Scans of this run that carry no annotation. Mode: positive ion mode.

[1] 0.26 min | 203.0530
(102.026) 6, (108.136) 4, (111.030) 5, (114.056) 4, (121.032) 4, (127.024) 4, (131.022) 5, (143.019) 6, (144.102) 47, (145.032) 4, (145.106) 4, (148.016) 4, (155.017) 9, (156.014) 4, (161.026) 5, (169.035) 4, (172.028) 4, (173.004) 3, (174.045) 4, (174.983) 6, (175.041) 5, (175.092) 4, (183.050) 5, (185.031) 4, (190.983) 4, (192.053) 15, (201.061) 24, (203.053) 100

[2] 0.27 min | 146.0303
(84.044) 31, (84.080) 27, (85.088) 21, (97.030) 10, (99.037) 13, (99.099) 15, (106.010) 11, (125.022) 17, (130.052) 15, (130.089) 13, (137.049) 8, (144.102) 100

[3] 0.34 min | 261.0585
(132.957) 6, (146.990) 7, (175.022) 7, (180.988) 9, (190.050) 6, (190.915) 6, (197.001) 8, (202.984) 6, (211.030) 6, (220.994) 12, (224.943) 4, (232.054) 9, (243.049) 18, (261.059) 100

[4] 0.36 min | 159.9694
(90.947) 26, (95.016) 9, (113.962) 17, (131.966) 19, (133.011) 18, (141.091) 17, (141.956) 33, (148.925) 15, (157.047) 23, (159.970) 100

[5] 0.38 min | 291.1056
(120.009) 11, (152.987) 13, (178.994) 8, (199.965) 13, (215.023) 6, (218.994) 12, (227.980) 6, (245.095) 8, (253.143) 5, (265.084) 9, (266.999) 9, (274.028) 8, (278.090) 13, (279.045) 11, (283.033) 8, (288.966) 7, (291.103) 100

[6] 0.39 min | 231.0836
(98.978) 17, (100.990) 9, (131.973) 12, (188.088) 6, (188.932) 17, (191.019) 15, (201.037) 7, (204.990) 8, (206.999) 15, (208.978) 11, (220.016) 9, (231.082) 100

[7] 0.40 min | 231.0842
(131.978) 8, (157.027) 10, (163.028) 15, (165.015) 8, (170.913) 5, (185.018) 8, (195.150) 11, (209.003) 17, (227.214) 8, (228.952) 7, (231.083) 100

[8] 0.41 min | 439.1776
(112.076) 8, (157.962) 7, (175.019) 9, (183.088) 6, (185.029) 5, (223.908) 4, (231.083) 100, (232.081) 11, (233.080) 4, (247.041) 9, (263.915) 6, (265.057) 6, (272.121) 9, (281.994) 7, (286.079) 11, (344.074) 6, (344.755) 4, (345.018) 16, (348.928) 10, (364.980) 15, (391.024) 11, (418.069) 8

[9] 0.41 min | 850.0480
(185.044) 7, (212.905) 10, (214.960) 9, (231.078) 9, (242.811) 7, (245.936) 22, (248.925) 8, (258.955) 9, (299.916) 15, (317.936) 8, (321.106) 9, (333.371) 7, (338.023) 9, (374.888) 9, (391.938) 8, (399.999) 8, (420.474) 11, (450.950) 8, (451.969) 13, (526.949) 9, (543.965) 7, (590.775) 8, (616.857) 10, (675.984) 23, (695.988) 16, (807.995) 100, (808.984) 21, (850.051) 48

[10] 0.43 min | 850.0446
(156.042) 9, (182.971) 12, (231.089) 20, (245.935) 10, (247.929) 13, (256.971) 8, (261.094) 8, (263.941) 12, (292.821) 8, (296.951) 9, (346.928) 8, (355.947) 9, (403.032) 9, (446.003) 8, (448.876) 8, (452.937) 14, (501.036) 8, (520.360) 10, (526.935) 8, (543.964) 12, (553.836) 8, (613.015) 8, (617.962) 11, (675.987) 18, (791.593) 8, (807.999) 100, (810.000) 8, (850.048) 32

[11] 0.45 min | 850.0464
(166.031) 14, (173.990) 14, (182.974) 11, (187.055) 12, (231.081) 23, (246.922) 12, (254.950) 10, (261.084) 14, (314.929) 9, (316.953) 12, (330.915) 10, (338.026) 9, (411.956) 14, (431.944) 10, (442.994) 10, (446.837) 9, (483.039) 10, (515.457) 13, (614.898) 10, (628.001) 14, (675.995) 14, (679.081) 9, (776.849) 12, (806.789) 13, (807.755) 13, (808.002) 100, (808.996) 41, (850.048) 25

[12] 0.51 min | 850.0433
(129.050) 8, (201.075) 9, (240.972) 10, (243.933) 7, (259.969) 7, (315.927) 7, (318.984) 9, (355.962) 8, (383.959) 10, (431.950) 16, (436.859) 7, (450.373) 13, (451.945) 8, (457.952) 7, (521.065) 7, (529.036) 7, (543.960) 13, (563.971) 13, (572.649) 9, (620.862) 11, (676.971) 8, (696.970) 7, (723.045) 10, (808.003) 100, (808.995) 23, (809.058) 9, (823.825) 8, (850.035) 20

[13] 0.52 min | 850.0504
(181.961) 9, (245.944) 7, (250.915) 7, (264.909) 7, (271.931) 6, (316.068) 6, (344.847) 8, (344.886) 5, (456.962) 6, (471.954) 11, (503.946) 8, (543.956) 10, (623.367) 6, (650.889) 8, (659.106) 10, (675.973) 13, (679.269) 9, (683.941) 5, (700.779) 7, (710.904) 7, (711.628) 6, (736.819) 6, (756.693) 6, (760.716) 7, (807.999) 100, (808.057) 9, (809.004) 27, (810.979) 7

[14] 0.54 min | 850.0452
(177.982) 5, (196.023) 6, (247.937) 5, (284.108) 5, (288.004) 7, (299.934) 4, (319.919) 8, (370.984) 6, (541.968) 5, (550.970) 5, (558.095) 5, (587.784) 5, (606.626) 6, (639.353) 6, (659.013) 5, (665.969) 5, (676.007) 5, (686.777) 5, (687.684) 5, (691.969) 6, (807.608) 5, (807.719) 5, (807.997) 100, (808.985) 13, (809.061) 6, (810.005) 13, (840.903) 5, (850.043) 26

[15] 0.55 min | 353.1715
(148.079) 9, (153.052) 6, (159.987) 5, (160.074) 55, (184.053) 11, (191.122) 15, (218.927) 7, (232.995) 7, (233.036) 9, (234.989) 11, (270.043) 11, (288.985) 8, (307.047) 7, (308.037) 6, (310.115) 8, (310.139) 14, (310.988) 6, (311.137) 5, (322.126) 11, (322.167) 8, (327.162) 6, (353.176) 100

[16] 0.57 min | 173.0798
(146.962) 12, (156.081) 9, (157.083) 5, (166.999) 9, (173.078) 100

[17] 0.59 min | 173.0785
(84.955) 8, (102.972) 7, (150.016) 9, (154.966) 6, (155.037) 4, (155.055) 7, (162.007) 5, (173.078) 100

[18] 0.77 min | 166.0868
(84.961) 13, (102.968) 10, (105.072) 10, (118.946) 10, (120.060) 5, (120.082) 100, (121.084) 14, (124.065) 8, (131.048) 7, (141.977) 8, (143.999) 10, (147.000) 13, (162.006) 10, (166.083) 71

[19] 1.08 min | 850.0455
(133.983) 7, (204.994) 7, (236.958) 11, (245.930) 7, (270.978) 8, (299.882) 9, (302.960) 8, (322.972) 11, (343.065) 7, (356.813) 9, (450.943) 9, (454.979) 6, (501.028) 9, (523.972) 12, (543.934) 10, (583.984) 7, (629.879) 7, (639.384) 12, (645.287) 9, (675.971) 12, (693.980) 8, (731.352) 8, (741.806) 9, (761.193) 7, (783.868) 8, (808.000) 100, (808.928) 10, (808.991) 17

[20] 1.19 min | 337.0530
(145.029) 7, (167.023) 10, (187.012) 8, (187.120) 10, (190.031) 11, (205.934) 7, (211.034) 11, (218.112) 10, (219.983) 9, (247.086) 7, (247.106) 7, (255.041) 11, (263.011) 10, (279.124) 9, (337.057) 100

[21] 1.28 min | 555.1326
(151.039) 7, (163.054) 11, (177.061) 7, (177.077) 14, (187.154) 8, (188.069) 10, (205.093) 22, (279.067) 9, (280.963) 9, (301.103) 7, (318.091) 13, (342.971) 9, (350.078) 7, (354.091) 12, (356.922) 8, (393.079) 19, (394.864) 7, (395.121) 10, (397.108) 7, (403.062) 7, (423.388) 10, (430.094) 21, (478.131) 8, (480.072) 8, (489.047) 12, (543.485) 12, (551.970) 10, (555.125) 100

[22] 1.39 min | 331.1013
(91.054) 9, (105.034) 100, (106.036) 11, (147.027) 7, (147.976) 5, (149.057) 16, (161.018) 6, (165.028) 9, (172.119) 8, (177.059) 7, (188.974) 13, (192.996) 8, (203.070) 7, (233.076) 4, (251.059) 7, (264.910) 5, (265.040) 10, (279.027) 13, (280.053) 6, (287.101) 9, (297.009) 7, (297.039) 10, (309.917) 5, (331.101) 11

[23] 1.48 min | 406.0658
(117.157) 4, (145.027) 19, (146.028) 3, (149.063) 9, (156.083) 3, (167.104) 4, (177.054) 100, (178.072) 6, (179.062) 4, (191.054) 4, (199.038) 7, (225.157) 3, (233.027) 6, (270.855) 3, (324.115) 4, (370.906) 5, (390.116) 3

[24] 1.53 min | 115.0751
(88.074) 5, (90.943) 5, (97.051) 4, (97.068) 22, (100.946) 4, (101.943) 5, (113.037) 6, (115.076) 100

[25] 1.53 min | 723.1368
(147.046) 8, (177.055) 71, (178.054) 7, (180.061) 7, (199.035) 15, (200.043) 11, (233.026) 26, (260.978) 6, (267.002) 6, (288.090) 8, (297.019) 6, (314.880) 8, (337.052) 34, (337.104) 6, (338.058) 13, (361.081) 8, (373.183) 6, (387.128) 7, (409.073) 100, (410.085) 19, (425.036) 6, (480.983) 7, (496.877) 7, (549.070) 7, (549.129) 6, (588.977) 11, (631.051) 7, (720.302) 6

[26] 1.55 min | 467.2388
(97.033) 10, (141.090) 8, (155.021) 8, (163.036) 8, (177.060) 8, (178.062) 11, (191.098) 9, (203.013) 5, (222.027) 6, (245.095) 10, (251.032) 7, (267.035) 6, (297.051) 8, (310.064) 5, (313.055) 5, (315.058) 8, (329.056) 8, (342.055) 6, (342.977) 5, (389.023) 8, (390.036) 8, (404.181) 5, (422.117) 9, (443.062) 10, (444.040) 6, (445.100) 8, (460.051) 5, (467.239) 100

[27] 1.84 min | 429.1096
(104.997) 9, (149.062) 10, (151.033) 6, (161.003) 6, (167.041) 6, (203.017) 8, (207.030) 8, (207.055) 7, (214.995) 8, (215.057) 10, (215.088) 9, (217.053) 8, (224.991) 6, (235.094) 7, (245.106) 9, (253.067) 6, (253.114) 23, (261.079) 7, (263.134) 6, (271.125) 27, (272.140) 6, (278.972) 7, (279.085) 6, (297.101) 24, (315.113) 100, (367.091) 6, (401.143) 7, (427.117) 7

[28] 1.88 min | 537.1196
(153.948) 11, (170.136) 9, (237.004) 7, (251.023) 10, (258.093) 10, (303.971) 6, (339.944) 19, (350.074) 9, (355.963) 11, (364.146) 10, (374.977) 10, (387.057) 10, (454.039) 21, (458.131) 11, (463.119) 9, (472.111) 21, (477.900) 8, (480.824) 10, (491.059) 13, (497.172) 14, (500.041) 10, (507.793) 6, (513.823) 9, (517.149) 10, (535.286) 8, (537.127) 100

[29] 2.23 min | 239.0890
(91.060) 10, (99.043) 10, (143.942) 9, (158.017) 10, (187.004) 5, (195.131) 12, (202.975) 10, (206.917) 10, (219.883) 17, (239.088) 100

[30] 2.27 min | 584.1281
(283.058) 33, (309.018) 33, (317.997) 29, (327.088) 39, (335.050) 44, (337.091) 29, (351.068) 32, (372.115) 29, (375.047) 28, (387.044) 64, (388.035) 37, (392.034) 35, (398.987) 35, (399.048) 35, (405.051) 53, (415.132) 40, (417.100) 43, (419.074) 31, (433.114) 72, (437.080) 100, (455.097) 84, (478.519) 48, (490.072) 55, (509.097) 51, (510.120) 39, (539.146) 28, (540.254) 41, (581.133) 35

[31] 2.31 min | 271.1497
(132.983) 7, (156.005) 9, (171.002) 9, (173.022) 8, (181.065) 8, (189.008) 7, (265.906) 10, (271.150) 100

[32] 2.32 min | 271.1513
(191.029) 9, (197.073) 11, (215.024) 9, (219.023) 8, (224.047) 11, (227.101) 10, (242.065) 11, (269.130) 10, (271.154) 100

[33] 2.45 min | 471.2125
(129.007) 6, (143.078) 11, (149.095) 11, (152.110) 8, (160.077) 10, (161.076) 10, (165.019) 5, (187.169) 9, (194.988) 7, (207.131) 8, (225.136) 8, (232.052) 8, (262.106) 7, (265.093) 4, (271.111) 8, (273.040) 8, (292.983) 7, (308.921) 11, (333.062) 7, (377.105) 11, (395.066) 9, (426.151) 13, (453.338) 8, (468.149) 7, (469.244) 10, (469.669) 7, (471.212) 100

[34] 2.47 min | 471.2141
(115.053) 19, (160.069) 18, (161.080) 14, (211.003) 7, (215.972) 7, (231.042) 8, (303.055) 8, (306.140) 9, (326.143) 9, (332.084) 12, (342.961) 7, (345.035) 9, (370.045) 8, (373.070) 9, (377.054) 14, (388.139) 8, (389.048) 9, (395.042) 8, (397.014) 7, (413.913) 12, (426.136) 7, (428.155) 7, (436.843) 9, (449.097) 22, (458.779) 9, (468.251) 8, (469.219) 10, (471.216) 100

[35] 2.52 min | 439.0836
(93.074) 13, (107.082) 9, (120.016) 12, (127.042) 10, (143.001) 9, (157.123) 10, (159.000) 7, (171.052) 11, (174.971) 7, (177.965) 8, (209.038) 12, (230.890) 8, (274.068) 13, (287.021) 9, (287.047) 9, (298.167) 9, (299.141) 10, (319.079) 9, (363.107) 7, (371.059) 10, (394.955) 15, (395.081) 7, (407.029) 15, (407.061) 43, (408.051) 14, (409.068) 9, (437.193) 7, (439.089) 100

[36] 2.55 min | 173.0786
(102.971) 4, (125.985) 7, (143.978) 8, (149.941) 8, (150.015) 32, (167.007) 8, (167.025) 9, (173.076) 100

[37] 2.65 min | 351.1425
(126.997) 32, (135.000) 7, (191.074) 5, (236.105) 7, (247.068) 3, (247.131) 87, (248.129) 5, (258.021) 3, (265.139) 21, (268.094) 10, (272.058) 5, (287.099) 8, (297.092) 9, (327.997) 7, (330.081) 8, (346.154) 7, (349.184) 13, (351.141) 100

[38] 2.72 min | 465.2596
(127.040) 6, (160.085) 16, (178.093) 11, (194.957) 7, (215.110) 7, (219.101) 9, (233.163) 9, (272.878) 8, (278.980) 9, (286.049) 7, (327.197) 12, (334.109) 8, (335.097) 12, (342.017) 8, (356.130) 12, (367.088) 7, (377.167) 11, (382.974) 10, (390.115) 8, (393.009) 8, (403.930) 7, (406.107) 15, (410.162) 12, (420.203) 16, (425.433) 8, (441.037) 7, (463.185) 10, (465.255) 100

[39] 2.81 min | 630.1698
(129.036) 17, (153.013) 15, (286.010) 20, (287.046) 14, (301.071) 39, (302.074) 24, (303.086) 100, (304.099) 15, (375.037) 14, (377.047) 13, (393.056) 29, (395.070) 21, (403.062) 15, (449.141) 34, (463.127) 26, (465.132) 55, (466.131) 22, (475.103) 16, (476.111) 30, (513.439) 14, (517.068) 12, (524.354) 13, (531.081) 13, (539.180) 12, (564.183) 14, (610.196) 21, (628.155) 15, (630.163) 19

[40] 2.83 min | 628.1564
(109.070) 21, (137.078) 22, (147.119) 33, (151.106) 29, (165.068) 27, (171.030) 22, (286.051) 21, (290.994) 22, (301.074) 100, (302.071) 25, (303.081) 90, (304.106) 33, (305.247) 35, (331.102) 33, (332.048) 28, (341.272) 47, (347.025) 22, (377.056) 24, (393.048) 37, (428.171) 40, (449.143) 28, (451.770) 29, (475.106) 35, (485.064) 25, (496.742) 25, (585.182) 24, (609.182) 34, (621.164) 27

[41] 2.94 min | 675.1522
(127.036) 12, (133.037) 11, (147.002) 8, (163.065) 10, (207.067) 10, (264.871) 8, (295.133) 11, (329.092) 21, (332.038) 10, (347.076) 18, (349.125) 13, (353.026) 20, (354.030) 11, (391.044) 11, (454.043) 9, (483.064) 10, (535.157) 12, (537.439) 9, (553.039) 12, (553.110) 9, (566.919) 9, (574.238) 19, (619.558) 9, (624.092) 10, (632.256) 9, (635.903) 10, (654.163) 8, (675.160) 100

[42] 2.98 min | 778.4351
(80.947) 4, (129.053) 4, (147.065) 3, (179.114) 4, (195.114) 3, (219.017) 3, (237.134) 7, (237.165) 3, (245.115) 4, (245.146) 5, (254.171) 4, (263.057) 3, (357.168) 4, (438.208) 3, (513.711) 4, (565.149) 4, (579.571) 4, (609.161) 3, (635.452) 5, (662.599) 4, (694.009) 3, (699.796) 3, (712.637) 4, (731.374) 4, (733.408) 5, (750.437) 5, (774.571) 4, (778.440) 100

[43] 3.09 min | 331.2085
(135.000) 33, (149.036) 23, (149.056) 100, (155.011) 35, (194.999) 31, (260.129) 25, (269.011) 25, (285.110) 29, (302.964) 40, (311.151) 52, (323.143) 63, (329.145) 73, (329.201) 96

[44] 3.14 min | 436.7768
(89.058) 49, (102.067) 12, (131.070) 17, (133.087) 51, (137.130) 13, (155.103) 17, (170.089) 13, (177.113) 100, (199.126) 23, (221.149) 25, (232.122) 9, (239.148) 9, (254.142) 10, (255.138) 11, (264.978) 17, (295.153) 12, (327.206) 10, (339.169) 11, (352.190) 14, (376.920) 9, (400.053) 14, (401.159) 12, (407.856) 9, (416.950) 10, (417.478) 10, (428.252) 11, (435.225) 12, (436.781) 10

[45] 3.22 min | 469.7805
(89.062) 100, (133.085) 63, (163.061) 12, (164.105) 15, (166.090) 43, (177.108) 28, (188.104) 66, (209.115) 16, (210.110) 12, (221.142) 42, (223.111) 15, (232.129) 20, (254.140) 16, (265.167) 13, (266.169) 12, (300.111) 19, (360.205) 12, (377.110) 12, (383.733) 14, (420.975) 14, (422.995) 14, (439.255) 23, (450.274) 43, (458.784) 23, (459.287) 32, (461.268) 76, (462.784) 20, (467.234) 12

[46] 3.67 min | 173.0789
(84.959) 12, (122.019) 11, (131.001) 8, (150.014) 22, (155.141) 9, (173.079) 100

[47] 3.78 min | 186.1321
(79.024) 16, (81.036) 13, (95.018) 9, (99.068) 10, (127.093) 13, (146.966) 20, (154.058) 12, (159.972) 25, (161.996) 12, (163.116) 100, (164.029) 13, (167.026) 10, (177.020) 10, (179.959) 8, (179.980) 18, (186.131) 18

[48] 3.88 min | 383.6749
(107.045) 8, (177.104) 11, (193.926) 10, (223.137) 7, (234.940) 5, (249.064) 7, (269.137) 9, (270.146) 9, (275.192) 5, (277.950) 13, (281.145) 7, (283.139) 7, (289.004) 5, (304.128) 9, (308.085) 7, (318.137) 7, (339.052) 9, (341.133) 11, (343.870) 11, (354.678) 9, (360.673) 11, (369.675) 7, (370.183) 6, (374.675) 43, (375.149) 13, (375.673) 7, (381.093) 7, (383.676) 100

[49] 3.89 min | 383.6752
(136.074) 4, (175.036) 3, (175.112) 3, (189.058) 4, (189.101) 5, (191.066) 7, (212.054) 4, (215.039) 4, (245.098) 4, (254.118) 5, (257.094) 4, (285.026) 4, (296.946) 3, (298.133) 6, (308.084) 3, (313.115) 3, (317.662) 6, (318.128) 5, (359.045) 4, (359.932) 4, (360.162) 4, (360.894) 4, (369.166) 3, (369.692) 3, (370.686) 4, (374.669) 14, (375.177) 3, (383.677) 100

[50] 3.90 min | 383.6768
(113.060) 4, (129.070) 5, (143.001) 4, (181.125) 5, (187.071) 5, (202.990) 3, (210.044) 5, (213.060) 4, (229.087) 3, (262.139) 4, (270.089) 5, (279.105) 3, (284.980) 4, (292.003) 7, (306.148) 3, (312.951) 4, (316.095) 4, (323.030) 4, (323.162) 3, (325.137) 4, (328.146) 5, (361.775) 5, (370.178) 4, (374.677) 11, (375.188) 5, (376.156) 5, (381.196) 4, (383.676) 100

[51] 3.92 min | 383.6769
(134.995) 8, (149.011) 13, (178.040) 9, (217.093) 13, (231.115) 5, (233.071) 16, (259.112) 14, (265.113) 12, (280.897) 5, (287.081) 5, (302.148) 8, (312.120) 6, (337.088) 4, (342.929) 6, (343.147) 10, (348.132) 7, (361.675) 10, (368.666) 15, (370.173) 9, (374.674) 15, (375.185) 11, (377.181) 10, (381.721) 8, (383.675) 100

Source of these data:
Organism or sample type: Citrus sinensis
Mass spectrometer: maXis 4G
Extract: ethanol (100%)
Material: leaf
Dataset: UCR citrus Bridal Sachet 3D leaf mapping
